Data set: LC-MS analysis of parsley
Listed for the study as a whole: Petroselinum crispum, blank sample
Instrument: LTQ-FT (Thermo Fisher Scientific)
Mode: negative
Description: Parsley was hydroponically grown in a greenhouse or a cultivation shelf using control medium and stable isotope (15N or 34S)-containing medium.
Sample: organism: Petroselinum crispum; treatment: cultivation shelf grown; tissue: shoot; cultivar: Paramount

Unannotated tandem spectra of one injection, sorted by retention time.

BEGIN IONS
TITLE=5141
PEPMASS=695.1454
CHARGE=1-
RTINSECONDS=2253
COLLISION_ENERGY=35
329.2695 3
489.2045 8
490.1649 21
491.2863 5
521.4582 3
531.5154 2
532.3619 2
556.1972 1
652.1500 100
653.2756 36
667.4122 1
END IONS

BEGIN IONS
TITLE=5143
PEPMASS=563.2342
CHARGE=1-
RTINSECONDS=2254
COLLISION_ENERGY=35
252.0258 34
270.2223 100
309.2650 40
361.3804 13
374.1512 13
375.0757 13
413.9630 22
432.3314 19
436.2993 14
476.3586 20
502.5363 23
518.5010 14
528.4606 52
529.6275 37
537.2034 16
545.7112 70
546.3483 69
550.4743 26
END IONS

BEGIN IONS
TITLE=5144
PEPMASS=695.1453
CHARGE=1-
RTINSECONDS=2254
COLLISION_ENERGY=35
329.2713 6
489.5674 17
490.3003 22
491.3682 17
520.5857 2
521.5460 7
531.2872 2
532.3566 5
533.3000 3
556.3801 2
574.1407 2
635.3384 2
637.4899 2
651.5566 25
652.2717 95
653.2319 100
661.5511 2
679.2971 6
END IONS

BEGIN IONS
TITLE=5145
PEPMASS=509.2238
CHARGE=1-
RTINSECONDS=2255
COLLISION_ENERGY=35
381.4548 1
423.4528 1
448.2971 2
463.3539 10
464.2909 100
466.2177 6
492.3257 2
END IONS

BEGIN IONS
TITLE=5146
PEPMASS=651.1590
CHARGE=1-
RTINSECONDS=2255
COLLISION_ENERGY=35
285.0816 58
327.1310 6
446.1176 8
447.1446 12
475.2433 2
489.1887 100
489.7995 1
531.2191 14
555.2143 2
END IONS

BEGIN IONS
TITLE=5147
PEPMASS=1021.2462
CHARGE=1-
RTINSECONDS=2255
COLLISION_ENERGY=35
351.2253 32
440.1379 18
487.3989 43
645.2565 28
734.0597 100
739.4280 95
748.2708 17
784.4613 96
827.4084 34
835.6912 40
872.4761 70
923.2716 74
930.4117 46
1003.6372 98
END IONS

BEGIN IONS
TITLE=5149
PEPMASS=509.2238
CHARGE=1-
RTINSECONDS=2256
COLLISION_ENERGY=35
333.2734 3
463.3804 34
464.2782 100
466.2681 5
492.5677 2
END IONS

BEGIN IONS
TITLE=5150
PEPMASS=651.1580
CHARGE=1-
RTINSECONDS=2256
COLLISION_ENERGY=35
285.0663 55
327.1644 6
446.3420 8
447.2650 13
475.3781 1
489.2205 100
531.1955 11
END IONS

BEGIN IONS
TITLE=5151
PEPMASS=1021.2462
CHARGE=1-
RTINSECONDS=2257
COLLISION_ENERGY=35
418.3104 41
557.4240 9
645.5049 33
711.6727 39
718.2610 10
747.6382 100
888.2643 25
977.7546 10
END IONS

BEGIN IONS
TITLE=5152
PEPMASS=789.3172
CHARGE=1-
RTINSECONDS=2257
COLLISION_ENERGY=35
325.2419 100
326.0966 7
352.4230 7
353.9898 7
361.3169 10
444.2296 7
459.2663 25
463.1200 61
475.3086 8
492.3168 8
563.4647 7
627.2517 38
687.4249 8
727.4292 8
729.5989 9
745.3152 17
770.6512 17
771.4991 20
END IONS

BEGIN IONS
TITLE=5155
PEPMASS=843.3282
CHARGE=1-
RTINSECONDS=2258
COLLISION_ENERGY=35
313.2324 3
325.1602 100
379.8189 3
503.9163 4
516.3163 33
517.2300 12
548.1757 19
573.4106 3
667.3373 4
680.5095 14
710.1707 2
727.1362 3
794.9176 3
797.8334 5
799.1858 13
812.4395 3
824.3163 7
825.7608 6
END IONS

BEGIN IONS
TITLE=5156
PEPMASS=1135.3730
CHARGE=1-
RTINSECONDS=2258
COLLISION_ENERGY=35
830.3420 100
931.5424 18
1013.1394 10
1117.4385 59
END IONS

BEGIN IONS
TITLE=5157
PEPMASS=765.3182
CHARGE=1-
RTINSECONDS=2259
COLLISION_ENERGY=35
325.2509 25
362.3800 12
429.3176 17
437.3600 15
447.1906 19
565.2759 18
585.2105 21
589.3205 13
603.3790 83
633.2443 20
675.0356 24
677.1564 17
679.0650 17
719.1625 100
720.2621 22
721.2855 81
728.2670 14
747.3815 42
END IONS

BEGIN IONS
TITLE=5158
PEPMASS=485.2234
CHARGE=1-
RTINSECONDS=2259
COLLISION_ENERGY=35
439.2833 96
440.2977 100
441.2581 1
452.2793 1
467.4651 2
468.3709 2
END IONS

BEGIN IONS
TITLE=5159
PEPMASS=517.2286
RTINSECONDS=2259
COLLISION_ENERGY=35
164.0623 27
164.9862 9
179.0056 32
190.9871 16
205.0804 100
233.0490 28
258.9842 6
293.0933 45
319.0944 12
327.1447 25
337.0986 44
354.9849 8
385.1758 31
409.2576 6
459.3353 7
473.3535 25
485.3259 23
499.0842 10
END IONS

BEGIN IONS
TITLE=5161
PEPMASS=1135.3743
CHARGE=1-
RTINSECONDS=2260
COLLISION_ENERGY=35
469.5491 23
579.7430 28
652.4199 56
716.6567 10
814.0868 100
1072.1965 38
1087.8718 54
1093.1223 12
1108.3838 26
1117.5365 73
END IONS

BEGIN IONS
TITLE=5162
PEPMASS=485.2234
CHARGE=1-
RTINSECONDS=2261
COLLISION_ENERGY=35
439.2904 100
440.3381 25
442.2933 1
END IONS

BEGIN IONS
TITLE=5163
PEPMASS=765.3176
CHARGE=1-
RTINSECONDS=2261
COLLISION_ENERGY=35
325.2395 21
399.1505 6
429.2977 6
437.2068 6
447.1959 9
497.4169 6
525.3421 6
559.3127 7
563.2385 6
565.2552 9
585.2264 18
603.4113 21
674.9769 16
679.4584 6
719.2460 100
721.5189 12
727.2712 6
747.3375 14
END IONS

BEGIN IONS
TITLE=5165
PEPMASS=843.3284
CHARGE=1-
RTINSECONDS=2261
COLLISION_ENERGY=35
325.1372 100
361.1893 5
504.5519 4
516.3824 15
517.3959 18
525.6724 4
548.1106 9
558.0109 5
578.8065 5
651.1451 5
665.5036 5
680.6454 13
722.3912 5
783.3108 10
798.7286 24
799.6666 7
815.4288 14
824.3740 12
END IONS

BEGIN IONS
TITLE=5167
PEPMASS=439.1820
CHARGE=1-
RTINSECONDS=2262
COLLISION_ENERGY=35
161.0324 3
293.1349 1
307.2312 41
393.2408 100
END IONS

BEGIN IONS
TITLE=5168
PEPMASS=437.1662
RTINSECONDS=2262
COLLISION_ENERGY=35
131.0335 7
156.9641 19
160.8839 6
173.0612 23
175.0268 38
179.0944 4
192.9956 5
214.9195 13
301.2503 4
305.0416 16
319.3057 16
350.2034 10
361.0641 5
375.3649 4
377.2050 91
391.1694 100
401.2343 10
419.2383 92
END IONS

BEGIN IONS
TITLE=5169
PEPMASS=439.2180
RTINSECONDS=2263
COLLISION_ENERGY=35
161.0741 3
307.2407 30
393.2586 100
END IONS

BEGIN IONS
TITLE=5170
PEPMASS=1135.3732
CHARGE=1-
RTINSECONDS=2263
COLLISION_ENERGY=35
449.3507 22
468.0691 19
513.3251 32
601.8981 8
748.2980 28
768.3675 11
1048.0710 62
1091.9933 39
1117.5162 83
1118.3163 100
END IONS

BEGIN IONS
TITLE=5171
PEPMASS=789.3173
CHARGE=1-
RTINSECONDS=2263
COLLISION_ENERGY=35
325.1232 100
325.9778 36
463.2153 45
563.2032 41
610.3182 11
625.5019 39
626.4514 17
627.2879 93
627.9253 18
645.5452 11
666.6297 12
667.3836 15
690.2298 12
745.3447 27
758.3977 14
766.7663 17
770.6240 16
771.6513 22
END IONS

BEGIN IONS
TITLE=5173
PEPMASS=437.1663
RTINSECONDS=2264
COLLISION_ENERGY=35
131.0802 7
156.9906 9
173.1799 10
175.0501 28
179.0107 5
191.0976 7
215.1108 6
303.1653 5
305.1444 6
319.1393 6
337.1096 5
357.3108 5
375.3315 7
377.2810 33
391.2531 53
392.2395 5
401.3581 6
419.3272 100
END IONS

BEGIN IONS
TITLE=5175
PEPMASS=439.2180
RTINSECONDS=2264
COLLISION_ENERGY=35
160.9860 2
307.2806 20
393.2468 100
END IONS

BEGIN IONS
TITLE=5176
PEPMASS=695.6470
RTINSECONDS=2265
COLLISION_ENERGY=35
489.2866 27
531.2648 4
573.1198 1
633.3821 1
651.2130 100
END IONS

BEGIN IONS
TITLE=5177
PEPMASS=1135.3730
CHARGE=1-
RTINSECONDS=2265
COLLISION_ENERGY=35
601.9099 35
613.2612 33
862.2742 9
931.2285 29
1046.5289 58
1049.8519 100
1092.2556 63
1101.3497 30
1118.3779 12
END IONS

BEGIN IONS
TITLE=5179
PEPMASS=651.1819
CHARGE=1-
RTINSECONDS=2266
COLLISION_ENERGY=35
284.1440 1
285.1764 58
327.0945 8
446.2592 5
447.2318 13
489.3277 100
531.3050 13
555.2668 1
END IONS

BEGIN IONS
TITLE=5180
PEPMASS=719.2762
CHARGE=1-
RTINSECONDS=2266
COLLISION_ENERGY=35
240.8096 26
299.1490 10
337.0563 32
495.0573 54
510.3954 28
515.1113 57
557.5512 10
570.3398 10
603.3060 40
632.7435 76
643.3638 20
656.5145 100
689.4499 13
701.2753 67
END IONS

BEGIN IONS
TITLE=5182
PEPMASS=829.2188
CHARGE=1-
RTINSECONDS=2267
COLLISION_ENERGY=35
239.0809 2
240.1561 5
255.1469 8
282.9818 12
284.0432 12
297.1777 2
298.0974 10
299.1871 100
313.2183 13
325.1549 4
341.1559 7
367.1501 3
371.2015 3
427.1647 3
505.3781 3
515.2533 5
605.1861 9
623.2515 95
END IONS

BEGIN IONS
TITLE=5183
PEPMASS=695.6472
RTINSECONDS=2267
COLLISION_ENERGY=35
489.2494 27
531.2515 3
555.2703 1
573.1028 1
633.2852 1
651.2422 100
END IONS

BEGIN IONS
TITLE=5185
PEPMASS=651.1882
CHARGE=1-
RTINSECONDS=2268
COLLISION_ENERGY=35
285.0117 57
327.0598 7
446.2189 6
447.1526 12
489.1970 100
531.1497 13
END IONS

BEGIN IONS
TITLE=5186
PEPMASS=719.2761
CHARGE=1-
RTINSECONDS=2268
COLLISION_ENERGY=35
433.5195 35
459.2552 5
494.3785 5
563.1525 52
603.5228 7
631.2892 9
632.9402 11
659.2512 63
674.3359 14
701.5649 100
702.5430 36
END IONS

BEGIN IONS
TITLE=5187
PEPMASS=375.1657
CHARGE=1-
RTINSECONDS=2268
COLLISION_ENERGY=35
112.8663 1
161.0181 15
165.0048 2
178.9220 9
195.0949 17
213.1740 2
232.8798 2
255.0926 4
259.1070 2
284.9796 3
295.1237 2
314.2812 2
315.2124 3
327.1776 100
329.0827 44
331.3276 6
345.2357 3
357.2895 4
END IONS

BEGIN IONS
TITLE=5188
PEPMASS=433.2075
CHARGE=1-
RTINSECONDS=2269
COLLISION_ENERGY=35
133.0441 3
165.0933 7
179.0971 24
223.0183 5
253.0193 9
271.2242 26
317.3367 12
343.0488 9
345.2994 42
361.0934 8
371.1007 29
387.0031 18
388.2275 11
391.3216 6
405.4504 9
415.4618 100
END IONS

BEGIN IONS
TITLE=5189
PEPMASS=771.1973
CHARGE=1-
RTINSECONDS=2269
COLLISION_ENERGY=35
325.1843 30
354.9393 21
399.3132 27
492.2768 22
547.3703 21
562.8369 26
563.4561 46
608.2852 26
609.2783 23
649.3802 22
709.6996 20
725.0914 100
726.1768 90
727.5347 24
734.0570 20
752.4694 30
753.5253 38
755.0645 30
END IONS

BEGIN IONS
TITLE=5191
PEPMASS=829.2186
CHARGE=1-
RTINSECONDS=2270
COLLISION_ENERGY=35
239.1444 3
240.0774 5
254.9768 8
265.0712 4
283.1056 10
284.0292 11
298.2736 15
299.1265 90
313.3001 12
325.2096 3
341.1436 8
353.1681 3
427.2762 4
515.3290 5
605.1553 4
623.2466 100
637.2648 4
761.3015 3
END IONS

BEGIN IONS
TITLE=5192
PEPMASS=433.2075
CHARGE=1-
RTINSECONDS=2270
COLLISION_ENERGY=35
150.1221 5
151.9150 7
161.0008 5
240.9815 16
253.2532 41
255.2986 8
301.3279 8
315.1386 9
327.3250 9
362.9010 5
371.1460 4
386.9688 24
389.3122 12
391.0841 19
397.1965 45
402.2663 7
414.3530 10
415.2307 100
END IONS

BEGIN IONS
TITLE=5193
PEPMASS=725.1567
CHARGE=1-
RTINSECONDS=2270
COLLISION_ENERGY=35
383.2661 24
384.2154 26
417.1945 24
519.2136 100
547.6988 23
548.8637 44
560.5962 29
561.4166 33
578.6713 51
603.2559 32
641.4128 23
642.3289 55
673.4633 22
679.2837 21
680.8978 36
681.5526 98
701.3951 45
707.2692 55
END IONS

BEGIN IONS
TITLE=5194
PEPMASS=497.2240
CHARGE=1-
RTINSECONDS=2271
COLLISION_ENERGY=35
157.0546 22
160.8758 18
173.1708 35
174.9665 30
293.1072 9
295.2596 13
317.2744 32
321.3088 72
365.3888 27
379.3598 20
407.1548 11
411.1048 13
417.3752 23
435.3123 8
437.2916 67
451.3586 13
461.1526 53
479.3000 100
END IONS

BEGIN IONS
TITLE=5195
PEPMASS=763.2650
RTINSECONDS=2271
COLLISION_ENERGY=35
291.0718 3
322.1771 13
324.9643 16
361.2252 3
437.2934 100
443.1028 3
563.2910 70
564.7692 6
565.4412 17
583.1992 3
601.3303 7
641.6961 4
673.2554 5
675.4005 4
716.6318 3
719.1597 20
743.2979 5
745.0036 9
END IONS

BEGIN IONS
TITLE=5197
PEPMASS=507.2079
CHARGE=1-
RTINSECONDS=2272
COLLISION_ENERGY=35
463.3186 100
465.2648 3
490.2617 1
491.2535 1
END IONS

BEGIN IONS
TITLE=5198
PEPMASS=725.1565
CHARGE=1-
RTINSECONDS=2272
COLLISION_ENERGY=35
381.1923 3
430.2384 2
475.3331 2
476.0838 2
519.2114 100
547.8399 2
561.2972 19
562.2357 3
575.5086 3
585.2036 4
591.3400 2
602.9832 7
608.2985 3
638.3359 3
662.3144 2
663.6052 3
680.5964 7
681.3680 37
END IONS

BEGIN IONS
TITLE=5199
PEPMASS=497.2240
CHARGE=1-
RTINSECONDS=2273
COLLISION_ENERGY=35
157.0054 25
161.0137 14
173.0973 55
175.0061 54
317.2032 29
321.3542 85
334.9965 26
377.2954 13
379.2997 28
391.3952 15
417.3301 8
429.2166 9
437.2576 70
450.2979 19
451.2693 52
461.2943 56
477.4693 10
479.4280 100
END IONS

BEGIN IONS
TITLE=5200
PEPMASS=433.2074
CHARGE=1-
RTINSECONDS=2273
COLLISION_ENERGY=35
145.0997 34
181.1945 13
237.0930 24
243.0285 27
253.0600 15
262.9393 21
273.2403 100
279.2294 12
283.0920 12
302.9840 32
318.9740 28
351.1696 22
388.0836 83
389.7214 24
391.1842 80
406.2207 19
416.3360 64
417.3291 92
END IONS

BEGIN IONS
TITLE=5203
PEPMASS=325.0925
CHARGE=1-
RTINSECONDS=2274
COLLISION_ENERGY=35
97.0475 2
98.9322 3
101.0012 15
112.8621 13
119.0697 42
125.0058 1
143.0173 6
145.0244 2
158.9912 9
160.9604 100
163.0618 14
279.2356 3
END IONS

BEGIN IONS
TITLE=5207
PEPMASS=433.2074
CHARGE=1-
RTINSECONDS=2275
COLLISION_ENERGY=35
237.2108 9
273.2364 20
331.1594 6
348.2514 10
353.0342 7
368.6947 8
374.8758 17
381.2302 9
387.2404 19
388.8372 13
389.4702 13
391.3625 12
398.0109 11
399.2753 33
402.4676 10
416.2283 15
417.3380 100
420.2985 13
END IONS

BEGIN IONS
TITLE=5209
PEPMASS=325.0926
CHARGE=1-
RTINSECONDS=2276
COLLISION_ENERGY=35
97.0285 3
98.8907 2
100.8782 17
113.0186 13
118.9905 47
128.8986 1
142.9904 7
145.0637 2
158.9480 13
160.9638 100
163.0365 16
187.0542 1
279.1801 4
END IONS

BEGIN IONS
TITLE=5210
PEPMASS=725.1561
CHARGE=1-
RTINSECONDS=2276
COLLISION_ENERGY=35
477.2943 3
519.2090 100
520.2492 3
561.1919 12
585.2927 3
602.9863 4
663.3240 2
681.2052 36
682.2637 2
END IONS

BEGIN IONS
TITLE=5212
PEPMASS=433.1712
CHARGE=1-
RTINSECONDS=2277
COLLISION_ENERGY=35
152.0012 5
178.9506 6
199.1657 12
248.9692 5
256.3091 4
262.0692 6
271.2634 27
301.1128 11
330.9647 4
345.1796 13
366.7304 7
376.9052 10
387.2801 19
388.3575 4
389.4355 17
397.2635 20
404.9245 5
415.3772 100
END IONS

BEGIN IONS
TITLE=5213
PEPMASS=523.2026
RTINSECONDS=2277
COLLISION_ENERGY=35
199.1143 19
287.0750 12
333.3210 15
339.2596 23
343.3063 31
355.0124 19
361.1711 31
365.0339 13
391.1352 10
418.7119 9
419.3655 18
445.2079 10
463.2819 19
469.8232 18
479.3380 64
486.3454 15
487.4048 11
505.2972 100
END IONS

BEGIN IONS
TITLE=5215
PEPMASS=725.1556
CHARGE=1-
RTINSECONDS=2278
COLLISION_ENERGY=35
477.1615 2
519.2001 100
561.2203 12
585.1821 4
591.2145 1
603.1099 5
663.1934 2
681.1944 40
END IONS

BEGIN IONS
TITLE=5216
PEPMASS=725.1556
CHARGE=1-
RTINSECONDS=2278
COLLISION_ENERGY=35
477.2231 2
478.9547 2
519.2098 33
520.2250 61
521.2985 100
551.2662 2
561.2015 6
562.3571 8
563.3460 9
587.1132 4
603.1737 2
604.1654 2
605.1522 3
681.3533 3
682.2065 16
683.3126 44
708.3143 2
709.3730 3
END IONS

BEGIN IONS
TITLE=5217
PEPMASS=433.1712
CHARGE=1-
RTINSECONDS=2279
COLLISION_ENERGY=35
142.9747 10
145.1111 6
146.9808 6
151.1746 8
161.0952 25
178.9079 27
253.1655 42
283.1021 9
299.2207 5
313.1724 13
327.2866 12
345.2750 18
357.1360 9
359.0673 6
371.2630 8
386.8062 35
387.4219 39
415.2643 100
END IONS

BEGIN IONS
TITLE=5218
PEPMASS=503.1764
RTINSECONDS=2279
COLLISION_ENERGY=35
156.9856 3
160.9915 4
175.0801 4
178.1348 3
193.0558 100
221.0012 4
235.0905 45
322.9788 4
335.0196 5
337.1256 32
341.0789 5
343.3039 4
355.1465 2
443.2427 3
457.2963 18
459.1968 47
475.2731 3
485.2989 7
END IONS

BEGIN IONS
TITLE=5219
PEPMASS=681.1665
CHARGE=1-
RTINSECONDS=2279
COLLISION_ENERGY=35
300.1096 4
315.1718 51
357.1350 6
381.2827 2
459.2428 2
476.3058 5
477.2281 14
505.3444 3
519.1948 100
561.2220 11
585.2099 1
663.2847 2
END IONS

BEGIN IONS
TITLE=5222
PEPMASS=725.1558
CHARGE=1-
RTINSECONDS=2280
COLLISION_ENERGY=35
478.2853 2
519.2427 34
520.2122 100
521.2512 14
544.3729 1
561.1935 3
562.1840 12
563.2352 2
586.1657 4
603.4107 2
604.1703 4
622.1973 1
664.1274 2
681.6208 7
682.2468 34
683.3397 10
END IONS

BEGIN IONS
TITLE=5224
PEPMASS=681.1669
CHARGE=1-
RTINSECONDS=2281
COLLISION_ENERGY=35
300.1497 4
315.1372 58
357.2578 6
381.1328 2
476.3318 5
477.2180 16
505.4034 1
519.1609 100
561.2376 11
621.2914 1
END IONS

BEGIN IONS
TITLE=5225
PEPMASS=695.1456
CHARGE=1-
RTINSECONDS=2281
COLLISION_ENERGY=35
247.0280 60
335.0436 64
387.3030 74
442.2054 35
469.3607 61
489.4419 64
518.3237 56
561.3495 100
573.6674 35
579.2344 49
591.0263 41
646.5352 47
650.8389 95
653.5578 34
657.2166 48
660.1195 31
662.8674 34
677.4987 96
END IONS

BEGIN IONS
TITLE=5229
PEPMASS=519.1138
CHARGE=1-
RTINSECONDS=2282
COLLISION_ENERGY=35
150.9465 1
243.1407 4
257.1363 2
271.0652 10
273.1581 2
285.0719 16
286.0701 4
287.2509 1
298.2154 1
299.1677 8
300.1262 3
314.0572 100
315.1238 34
329.1731 4
357.2134 26
387.1777 2
459.1970 4
491.2940 2
END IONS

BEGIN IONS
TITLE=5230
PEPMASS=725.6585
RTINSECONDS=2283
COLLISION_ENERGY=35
477.2015 2
519.1951 100
561.2566 10
585.2972 4
591.3232 1
603.1909 4
621.2437 1
663.2812 1
681.2224 31
END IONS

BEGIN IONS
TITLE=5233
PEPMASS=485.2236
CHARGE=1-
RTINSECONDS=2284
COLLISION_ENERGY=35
439.2701 100
END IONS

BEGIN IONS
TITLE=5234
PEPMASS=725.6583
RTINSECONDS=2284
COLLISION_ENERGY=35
477.2872 3
519.2030 100
561.1998 13
585.3062 4
591.1138 1
603.0212 5
663.3152 1
681.2130 35
END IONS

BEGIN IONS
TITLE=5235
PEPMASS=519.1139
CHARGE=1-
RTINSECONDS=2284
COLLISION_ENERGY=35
150.9771 2
179.0266 1
243.1713 4
257.0980 2
271.1342 9
273.1671 1
285.1071 14
286.1740 3
298.0320 1
299.0863 8
300.1033 5
314.0771 100
315.1225 33
329.2248 5
342.1746 1
357.1280 26
387.2087 3
459.1535 4
END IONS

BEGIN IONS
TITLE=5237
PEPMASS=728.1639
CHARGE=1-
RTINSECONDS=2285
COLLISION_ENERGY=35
479.2517 3
519.2032 29
520.2376 66
521.2735 100
522.2491 76
562.2481 6
563.2294 7
564.2694 11
585.7645 3
588.1298 6
593.2352 3
604.3018 2
606.1653 7
666.3400 4
682.5164 6
683.4639 40
684.3866 46
709.0614 3
END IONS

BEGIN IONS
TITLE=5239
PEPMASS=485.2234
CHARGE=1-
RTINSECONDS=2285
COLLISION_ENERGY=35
439.2510 100
END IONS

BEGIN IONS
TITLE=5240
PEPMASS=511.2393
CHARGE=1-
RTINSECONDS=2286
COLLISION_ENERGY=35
348.2679 1
379.3322 2
465.3175 100
493.2403 1
END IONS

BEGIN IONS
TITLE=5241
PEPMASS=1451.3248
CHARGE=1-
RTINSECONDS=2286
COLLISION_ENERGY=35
1193.0721 100
END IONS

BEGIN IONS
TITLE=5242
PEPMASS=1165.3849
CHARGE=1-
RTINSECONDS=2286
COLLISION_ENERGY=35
692.1801 63
1104.1807 82
1116.6761 80
1146.9333 100
END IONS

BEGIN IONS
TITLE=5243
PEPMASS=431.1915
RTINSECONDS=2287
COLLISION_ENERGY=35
125.0660 5
131.0302 6
142.9810 7
150.9014 4
160.9823 10
168.0244 7
168.9878 7
178.9644 100
192.9428 5
203.0097 4
299.0392 11
313.1700 18
383.8916 6
387.3023 19
396.1679 4
410.8930 3
413.1057 25
416.3625 3
END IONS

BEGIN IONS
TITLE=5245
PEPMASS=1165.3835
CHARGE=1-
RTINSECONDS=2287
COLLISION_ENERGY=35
835.7344 100
840.2318 49
857.8854 24
905.3571 51
911.7933 68
1038.8756 47
1121.1873 36
1129.3960 63
1143.1721 72
1145.8530 40
1147.7178 35
END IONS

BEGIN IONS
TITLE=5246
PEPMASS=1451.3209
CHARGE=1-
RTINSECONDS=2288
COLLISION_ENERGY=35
586.1866 54
1406.2893 100
END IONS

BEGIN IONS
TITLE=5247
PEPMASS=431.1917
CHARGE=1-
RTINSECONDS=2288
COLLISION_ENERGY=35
136.8315 8
146.1830 6
151.9340 38
168.1694 17
179.0335 29
179.9458 11
183.1428 6
218.9425 15
241.1261 7
263.1404 19
269.2853 37
299.2403 34
313.2314 83
385.3149 27
386.2429 23
387.1993 100
413.4579 31
415.9084 19
END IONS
